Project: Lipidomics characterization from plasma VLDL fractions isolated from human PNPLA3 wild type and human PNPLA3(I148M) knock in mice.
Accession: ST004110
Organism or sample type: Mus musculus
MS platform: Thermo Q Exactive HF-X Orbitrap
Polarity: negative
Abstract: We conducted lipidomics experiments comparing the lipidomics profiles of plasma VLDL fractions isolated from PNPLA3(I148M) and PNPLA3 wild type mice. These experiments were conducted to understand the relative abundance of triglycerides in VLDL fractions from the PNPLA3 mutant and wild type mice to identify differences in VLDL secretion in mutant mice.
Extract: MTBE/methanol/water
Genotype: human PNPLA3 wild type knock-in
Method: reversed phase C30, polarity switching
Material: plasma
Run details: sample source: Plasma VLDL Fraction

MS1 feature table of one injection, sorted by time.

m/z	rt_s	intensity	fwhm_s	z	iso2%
236.1056	1306	1.2e5	50	-	-
635.6360	1306	1.1e5	13	-	-
262.9895	1306	1.1e5	22	-	-
646.8577	1306	8.4e4	11	-	-
213.0990	1306	8.1e4	15	-	-
570.5172	1306	7.9e4	14	-	-
854.9611	1306	7.9e4	11	-	-
514.4545	1306	7.3e4	16	-	-
341.1585	1306	6.9e4	8	-	-
470.9133	1307	9.8e4	10	-	-
401.9258	1307	8.5e4	8	-	-
357.2272	1307	6.9e4	9	-	-
231.0484	1307	6.6e4	6	-	-
625.5773	1307	9.7e4	13	-	-
249.1497	1308	1.2e5	22	-	-
279.1214	1308	5.9e4	4	-	-
269.1399	1309	1.3e5	15	-	-
243.0602	1309	1.1e5	6	-	-
304.1264	1309	8.2e4	12	-	-
362.8760	1309	7.6e4	11	-	-
793.6306	1310	9.1e4	7	-	-
229.0495	1310	7.7e4	10	-	-
689.9601	1310	6.3e4	6	-	-
249.0232	1311	1.1e5	8	-	-
228.9940	1311	7.1e4	10	-	-
594.9636	1312	1.1e5	37	-	-
346.8721	1313	1.5e5	7	-	-
249.0105	1313	1.0e5	4	-	-
572.8875	1313	1.0e5	5	-	-
348.8698	1313	8.9e4	6	-	-
838.9479	1313	8.6e4	5	-	-
606.8492	1313	8.4e4	7	-	-
586.9032	1313	7.0e4	9	-	-
543.0272	1314	2.5e5	17	-	-
384.9481	1314	1.4e5	11	-	-
696.6582	1314	9.4e4	10	-	-
570.8896	1314	9.3e4	12	-	-
248.7294	1315	1.1e5	10	-	-
248.8259	1316	1.1e5	6	-	-
458.8949	1316	1.0e5	48	-	-
247.7958	1316	9.1e4	4	-	-
212.9108	1316	7.4e4	23	-	-
204.9701	1317	2.5e5	10	-	-
510.8825	1317	1.9e5	10	-	-
329.1584	1317	1.4e5	35	-	-
469.9138	1317	1.2e5	11	-	-
427.1563	1317	1.2e5	10	-	-
342.0536	1317	1.1e5	16	-	-
239.0734	1317	1.0e5	6	-	-
384.9214	1317	1.0e5	13	-	-
566.8937	1317	9.5e4	9	-	-
298.1166	1317	9.2e4	8	-	-
300.1319	1317	8.6e4	8	-	-
705.7144	1317	8.4e4	11	-	-
467.9480	1318	2.7e5	10	-	-
279.0097	1318	2.6e5	6	-	-
509.4942	1318	2.6e5	10	-	-
651.6307	1318	2.5e5	4	-	-
367.9070	1318	2.3e5	6	-	-
743.5959	1318	2.0e5	9	-	-
414.1247	1318	2.0e5	9	-	-
253.0889	1318	2.0e5	8	-	-
396.8914	1318	1.9e5	8	-	-
691.6984	1318	1.8e5	9	-	-
265.9507	1318	1.8e5	6	-	-
327.0924	1318	1.7e5	10	-	-
332.9224	1318	1.6e5	5	-	-
262.0751	1318	1.5e5	25	-	-
356.9794	1318	1.5e5	9	-	-
213.0991	1318	1.3e5	26	-	-
457.9193	1318	1.2e5	7	-	-
383.3535	1318	1.2e5	10	-	-
375.1643	1318	1.2e5	18	-	-
219.0983	1318	1.1e5	41	-	-
727.6008	1318	1.1e5	9	-	-
296.8905	1318	1.0e5	8	-	-
351.1192	1318	9.9e4	5	-	-
1029.8735	1318	9.7e4	6	-	-
238.0079	1318	9.1e4	11	-	-
341.1587	1318	8.5e4	13	-	-
258.1214	1318	8.4e4	10	-	-
237.0875	1318	7.7e4	10	-	-
412.1097	1318	7.4e4	7	-	-
444.8919	1318	7.3e4	10	-	-
300.0817	1319	3.0e5	8	-	-
537.5261	1319	2.8e5	6	1	-
371.9017	1319	2.7e5	6	-	-
226.9657	1319	2.5e5	5	-	-
439.8891	1319	2.4e5	6	-	-
333.9384	1319	2.4e5	6	-	-
402.8853	1319	2.4e5	5	-	-
446.9064	1319	2.3e5	5	-	-
565.5572	1319	2.2e5	6	-	-
294.9530	1319	2.1e5	9	-	-
514.8938	1319	2.1e5	6	-	-
301.0768	1319	2.0e5	3	-	-
421.9424	1319	2.0e5	6	-	-
402.9851	1319	1.9e5	7	-	-
386.1299	1319	1.9e5	7	-	-
401.9259	1319	1.8e5	7	-	-
713.6218	1319	1.7e5	10	1	61
225.8970	1319	1.7e5	8	-	-
468.8971	1319	1.6e5	10	-	-
400.1089	1319	1.6e5	7	-	-
308.9164	1319	1.5e5	9	-	-
244.1067	1319	1.5e5	23	-	-
293.1026	1319	1.4e5	9	-	-
435.8945	1319	1.4e5	4	-	-
1011.8733	1319	1.3e5	10	-	-
538.9608	1319	1.3e5	5	-	-
404.8817	1319	1.3e5	3	-	-
253.9563	1319	1.2e5	5	-	-
385.1347	1319	1.0e5	10	-	-
277.0715	1319	1.0e5	7	-	-
279.1210	1319	9.9e4	4	-	-
636.6387	1319	9.9e4	8	-	-
393.1302	1319	9.8e4	10	-	-
567.5369	1319	9.4e4	10	-	-
399.1499	1319	9.1e4	4	-	-
368.8893	1319	9.0e4	6	-	-
361.1487	1319	9.0e4	8	-	-
525.4710	1319	8.7e4	7	-	-
246.9775	1319	8.5e4	8	-	-
301.5260	1319	8.1e4	20	-	-
355.0873	1320	2.9e5	8	-	-
264.9345	1320	2.8e5	8	-	-
413.0906	1320	2.7e5	10	-	-
593.5881	1320	2.4e5	8	1	-
334.9978	1320	2.4e5	9	-	-
362.9414	1320	2.0e5	6	-	-
579.5729	1320	2.0e5	8	-	-
483.4428	1320	1.9e5	10	-	-
341.1083	1320	1.9e5	5	-	-
227.0283	1320	1.9e5	8	-	-
535.9353	1320	1.9e5	9	-	-
679.6619	1320	1.8e5	8	-	-
404.9297	1320	1.8e5	5	-	-
607.6045	1320	1.7e5	9	-	-
663.6669	1320	1.7e5	10	1	-
343.9259	1320	1.7e5	7	-	-
208.0492	1320	1.6e5	5	-	-
470.9728	1320	1.5e5	8	-	-
623.5996	1320	1.5e5	7	-	-
303.1316	1320	1.4e5	17	-	-
400.9098	1320	1.4e5	9	-	-
294.0975	1320	1.3e5	6	-	-
608.6077	1320	1.2e5	10	-	-
317.9658	1320	1.1e5	7	-	-
386.9402	1320	1.1e5	7	-	-
507.8769	1320	9.9e4	6	-	-
255.1100	1320	9.0e4	7	-	-
427.1069	1320	6.8e4	12	-	-
495.4791	1321	3.0e5	8	1	-
726.6457	1321	2.7e5	41	-	-
230.0977	1321	2.3e5	10	-	-
313.0464	1321	2.0e5	12	-	-
411.3851	1321	2.0e5	6	-	-
397.3689	1321	2.0e5	11	-	-
677.6826	1321	1.7e5	8	-	-
376.9042	1321	1.5e5	8	-	-
489.9299	1321	1.5e5	10	-	-
298.8876	1321	1.5e5	5	-	-
304.1265	1321	1.4e5	6	-	-
595.5683	1321	1.2e5	12	-	-
336.9423	1321	1.2e5	4	-	-
426.4041	1321	1.2e5	10	-	-
548.8826	1321	1.1e5	18	-	-
707.6937	1321	1.1e5	6	-	-
202.9178	1321	1.0e5	10	-	-
240.9287	1321	1.0e5	7	-	-
323.9094	1321	9.2e4	6	-	-
355.1248	1321	7.2e4	11	-	-
511.4740	1321	1.6e5	12	-	-
257.1257	1321	1.4e5	27	-	-
557.9171	1321	1.3e5	11	-	-
250.1588	1321	1.0e5	11	-	-
358.0861	1321	9.5e4	10	-	-
538.8612	1322	2.6e5	36	-	-
578.8691	1322	1.7e5	10	-	-
282.0872	1322	1.3e5	7	-	-
751.7184	1322	1.1e5	31	-	-
365.1351	1322	1.1e5	15	-	-
542.8557	1322	9.1e4	11	-	-
695.6558	1323	1.9e5	22	-	-
294.1793	1323	1.2e5	25	-	-
221.1542	1323	1.2e5	50	-	-
793.6297	1325	9.5e4	7	-	-
542.4863	1326	9.5e4	12	-	-
309.1711	1326	8.3e4	9	-	-
484.4460	1326	7.6e4	6	-	-
696.6589	1327	1.2e5	18	-	-
247.0940	1327	1.1e5	17	-	-
394.9761	1327	9.1e4	7	-	-
375.1639	1327	7.2e4	8	-	-
457.1672	1327	6.1e4	6	-	-
249.2139	1328	9.6e4	10	-	-
620.8643	1328	9.5e4	5	-	-
567.5367	1328	6.3e4	5	-	-
797.6038	1328	2.2e5	17	1	-
346.8721	1328	1.2e5	7	-	-
618.8680	1328	7.0e4	5	-	-
724.6901	1329	7.5e4	11	-	-
472.9117	1329	6.6e4	9	-	-
572.8873	1330	9.4e4	11	-	-
514.4539	1330	7.5e4	10	-	-
544.9674	1330	7.0e4	6	-	-
429.1356	1330	6.3e4	7	-	-
428.9637	1331	2.0e5	18	-	-
300.9763	1331	8.1e4	16	-	-
339.2005	1331	6.6e4	5	-	-
224.8657	1332	1.7e5	19	-	-
243.0603	1333	1.1e5	12	-	-
570.8901	1333	9.1e4	10	-	-
543.0274	1334	2.5e5	14	-	-
269.1400	1334	1.1e5	16	-	-
588.8354	1334	8.2e4	15	-	-
231.0487	1334	8.1e4	11	-	-
667.6243	1336	3.0e5	36	-	-
772.9587	1336	2.1e5	18	-	-
466.9447	1336	1.1e5	41	-	-
854.9616	1336	1.0e5	9	-	-
556.8720	1336	8.4e4	8	-	-
249.1496	1337	1.1e5	19	-	-
597.5461	1337	1.1e5	18	-	-
237.0877	1337	9.0e4	18	-	-
736.5862	1338	1.5e5	24	-	-
578.8695	1338	1.4e5	25	-	-
492.8562	1338	9.9e4	17	-	-
242.1763	1339	2.6e5	264	-	-
224.8619	1339	1.9e5	40	-	-
702.5879	1339	1.8e5	11	-	-
510.8821	1339	1.7e5	8	-	-
343.9258	1339	1.6e5	7	-	-
469.9133	1339	1.5e5	11	-	-
262.0751	1339	1.4e5	17	-	-
680.6656	1339	1.4e5	6	-	-
524.5135	1339	1.4e5	7	-	-
376.9042	1339	1.3e5	9	-	-
514.8938	1339	1.3e5	8	-	-
329.0712	1339	1.0e5	9	-	-
258.1214	1339	9.4e4	12	-	-
297.0817	1339	8.8e4	4	-	-
412.3884	1339	8.7e4	11	-	-
536.8849	1339	8.2e4	14	-	-
204.9700	1340	2.9e5	8	-	-
237.0758	1340	2.7e5	11	-	-
333.9383	1340	2.7e5	8	-	-
421.9424	1340	2.7e5	6	-	-
537.5256	1340	2.6e5	10	1	-
443.1514	1340	2.5e5	13	-	-
593.5888	1340	2.4e5	7	-	-
565.5573	1340	2.3e5	11	-	-
321.9440	1340	2.1e5	10	-	-
535.9353	1340	2.1e5	5	-	-
332.9225	1340	2.0e5	4	-	-
713.6212	1340	1.9e5	9	-	-
651.6301	1340	1.8e5	6	-	-
400.9095	1340	1.7e5	5	-	-
691.6983	1340	1.6e5	8	-	-
357.2291	1340	1.6e5	4	-	-
468.8974	1340	1.6e5	7	-	-
265.9507	1340	1.4e5	6	-	-
407.1458	1340	1.4e5	7	-	-
414.9849	1340	1.4e5	8	-	-
440.4197	1340	1.3e5	12	-	-
468.4509	1340	1.2e5	19	-	-
435.8943	1340	1.2e5	7	-	-
737.5819	1340	1.2e5	19	-	-
727.6001	1340	1.1e5	8	-	-
298.8876	1340	1.1e5	5	-	-
393.1301	1340	1.1e5	8	-	-
580.5762	1340	9.2e4	5	-	-
387.1643	1340	9.1e4	7	-	-
503.8822	1340	7.8e4	4	-	-
399.9601	1341	3.0e5	7	-	-
310.9311	1341	2.8e5	8	-	-
402.9851	1341	2.4e5	6	-	-
367.9070	1341	2.4e5	5	-	-
308.9163	1341	2.2e5	7	-	-
371.9017	1341	2.0e5	11	-	-
428.1016	1341	2.0e5	16	-	-
314.1088	1341	2.0e5	11	-	-
334.9976	1341	2.0e5	7	-	-
362.9413	1341	1.8e5	5	-	-
679.6621	1341	1.7e5	9	-	-
402.8851	1341	1.5e5	9	-	-
327.0926	1341	1.5e5	10	-	-
294.0976	1341	1.3e5	16	-	-
267.0103	1341	1.3e5	14	-	-
246.1210	1341	1.3e5	17	-	-
355.1244	1341	1.2e5	6	-	-
399.1501	1341	1.1e5	8	-	-
1011.8725	1341	1.1e5	9	-	-
295.0159	1341	1.1e5	4	-	-
385.1347	1341	1.0e5	10	-	-
744.5984	1341	1.0e5	9	-	-
715.6149	1341	9.7e4	12	-	-
322.0927	1341	9.6e4	4	-	-
336.1087	1341	9.2e4	6	-	-
369.0672	1341	8.2e4	8	-	-
346.9974	1342	3.0e5	8	-	-
300.0816	1342	2.7e5	10	-	-
301.1155	1342	2.1e5	13	-	-
396.8915	1342	2.1e5	5	-	-
386.1297	1342	1.9e5	8	-	-
414.1246	1342	1.8e5	10	-	-
301.0767	1342	1.8e5	9	-	-
400.1091	1342	1.8e5	6	-	-
446.9062	1342	1.7e5	7	-	-
225.8969	1342	1.6e5	8	-	-
294.9528	1342	1.6e5	9	-	-
707.6929	1342	1.4e5	16	-	-
567.5370	1342	1.4e5	6	-	-
240.9288	1342	1.3e5	4	-	-
489.9302	1342	1.2e5	7	-	-
293.1026	1342	1.2e5	10	-	-
542.8552	1342	1.1e5	19	-	-
239.0733	1342	1.1e5	6	-	-
248.8895	1342	1.1e5	7	-	-
507.8764	1342	1.0e5	9	-	-
485.1616	1342	9.7e4	11	-	-
427.1563	1342	9.4e4	8	-	-
303.1317	1342	9.2e4	5	-	-
377.1345	1342	8.0e4	7	-	-
649.6516	1342	3.0e5	9	1	-
385.9393	1342	2.9e5	12	-	-
523.5102	1342	2.7e5	10	-	-
1028.8702	1342	2.6e5	10	-	-
635.6357	1342	2.6e5	10	1	-
264.9345	1342	2.6e5	9	-	-
357.1530	1342	2.4e5	13	-	-
253.0889	1342	2.1e5	9	-	-
439.8890	1342	2.1e5	8	-	-
401.9258	1342	2.1e5	4	-	-
663.6673	1342	2.0e5	11	1	-
677.6828	1342	1.9e5	10	1	-
539.5050	1342	1.8e5	8	-	-
296.8902	1342	1.6e5	7	-	-
341.1082	1342	1.6e5	9	-	-
470.9729	1342	1.5e5	10	-	-
250.9805	1342	1.5e5	72	-	-
500.9065	1342	1.4e5	53	-	-
262.9895	1342	1.4e5	37	-	-
323.9094	1342	1.4e5	5	-	-
444.8918	1342	1.3e5	6	-	-
623.5992	1342	1.3e5	9	-	-
357.0774	1342	1.2e5	8	-	-
276.1037	1342	1.2e5	29	-	-
249.1179	1342	1.2e5	42	-	-
315.1426	1342	1.1e5	41	-	-
371.1690	1342	1.1e5	16	-	-
325.0346	1342	1.0e5	19	-	-
537.9014	1342	8.5e4	10	-	-
530.9355	1342	8.4e4	9	-	-
701.5847	1343	3.0e5	10	-	-
551.5417	1343	1.9e5	12	-	-
241.0946	1343	1.6e5	27	-	-
705.7138	1343	1.4e5	10	-	-
361.1483	1343	1.4e5	13	-	-
719.5874	1343	1.3e5	45	-	-
277.0714	1343	1.1e5	7	-	-
365.1349	1343	1.1e5	17	-	-
525.9060	1343	9.7e4	7	-	-
208.0724	1343	9.4e4	16	-	-
748.6197	1343	8.7e4	6	-	-
556.8722	1343	8.7e4	6	-	-
521.9145	1344	1.9e5	22	-	-
595.5680	1344	1.4e5	11	-	-
522.9114	1344	1.3e5	7	-	-
496.4826	1344	1.2e5	9	-	-
588.8348	1344	8.7e4	6	-	-
264.0951	1344	8.3e4	23	-	-
273.1205	1345	1.8e5	18	-	-
248.8278	1346	1.3e5	32	-	-
250.1587	1346	1.2e5	10	-	-
586.8378	1346	9.2e4	25	-	-
485.4204	1347	2.8e5	12	1	-
346.8721	1347	1.3e5	5	-	-
317.9655	1347	1.2e5	22	-	-
724.6894	1347	1.2e5	8	-	-
597.5461	1347	1.2e5	23	-	-
514.4544	1347	1.0e5	17	-	-
247.7960	1347	9.5e4	8	-	-
457.3890	1348	1.8e5	80	-	-
300.9763	1350	1.2e5	21	-	-
202.9177	1350	9.1e4	9	-	-
232.9318	1350	1.5e5	30	-	-
625.5767	1350	1.2e5	21	-	-
544.9668	1350	1.1e5	14	-	-
779.7497	1350	1.1e5	9	-	-
514.9215	1350	9.8e4	11	-	-
230.0413	1350	8.8e4	17	-	-
543.0274	1352	2.8e5	20	-	-
249.1183	1352	1.1e5	77	-	-
691.6978	1352	9.0e4	8	-	-
570.8901	1352	8.6e4	16	-	-
203.0205	1352	7.8e4	8	-	-
384.9479	1353	1.3e5	23	-	-
854.9620	1353	1.1e5	11	-	-
248.7293	1353	1.0e5	5	-	-
